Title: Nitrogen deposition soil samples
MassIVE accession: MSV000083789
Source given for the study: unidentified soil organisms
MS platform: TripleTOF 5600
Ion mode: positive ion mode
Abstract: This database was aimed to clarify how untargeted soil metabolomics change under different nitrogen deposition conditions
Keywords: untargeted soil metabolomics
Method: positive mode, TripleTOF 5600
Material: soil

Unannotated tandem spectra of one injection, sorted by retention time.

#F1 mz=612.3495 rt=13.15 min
**abundant** 357.069 163.079 133.066 355.065 283.048 281.043 281.065 221.089
**less abundant** 594.642 147.080 222.087 266.994 181.083 612.357 594.441 402.980 403.227 385.210

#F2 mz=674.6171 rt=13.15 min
**abundant** 639.571 358.310 375.336 401.351
**less abundant** 384.325 657.585 657.611 639.626 355.302 375.308 105.071
**low abundance** 656.596 133.084

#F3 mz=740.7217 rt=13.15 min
**abundant** 645.623 681.646
**less abundant** 381.387 663.635 646.652
**low abundance** 358.326 364.346

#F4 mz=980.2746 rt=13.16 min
**abundant** 980.273 429.087
**less abundant** 281.051 503.106 355.069 341.017 221.084 415.037
**low abundance** 295.104 147.065 207.032 267.000 369.120 963.739 977.187 400.988 489.057 963.298

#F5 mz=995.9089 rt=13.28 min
**abundant** 995.908 695.645
**less abundant** 977.904 431.399 384.334 950.919 414.375 401.346 401.361 395.186
**low abundance** 414.349 977.858 667.619

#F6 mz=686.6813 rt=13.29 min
**abundant** 668.615 386.341 669.627 387.344
**less abundant** 403.370 385.332 384.325 402.353 105.071 404.374 401.356

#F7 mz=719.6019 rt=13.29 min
**abundant** 666.600 702.619 385.330 684.608
**less abundant** 402.356 384.323 401.349

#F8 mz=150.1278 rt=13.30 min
**abundant** 135.103 134.097 150.125 121.088 91.055
**less abundant** 77.040 106.066 79.057 120.083 118.073
**low abundance** 78.048

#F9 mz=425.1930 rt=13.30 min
**abundant** 425.195
**less abundant** 71.088 155.070 57.071
**low abundance** 81.071

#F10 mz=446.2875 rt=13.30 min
**abundant** 74.099 86.096

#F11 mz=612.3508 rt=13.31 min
**abundant** 357.067 356.067 355.075 595.320 281.053 282.041 163.075 594.471 181.084 268.986 133.063
**less abundant** 612.344 75.043 221.083 269.000 105.073 147.074 222.086

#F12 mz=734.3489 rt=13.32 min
**abundant** 681.587 717.336 734.345 717.308 384.328 717.603 663.594 663.564 667.592
**less abundant** 345.153 385.326 667.612 666.593 401.353 173.081 703.632 417.335 402.361
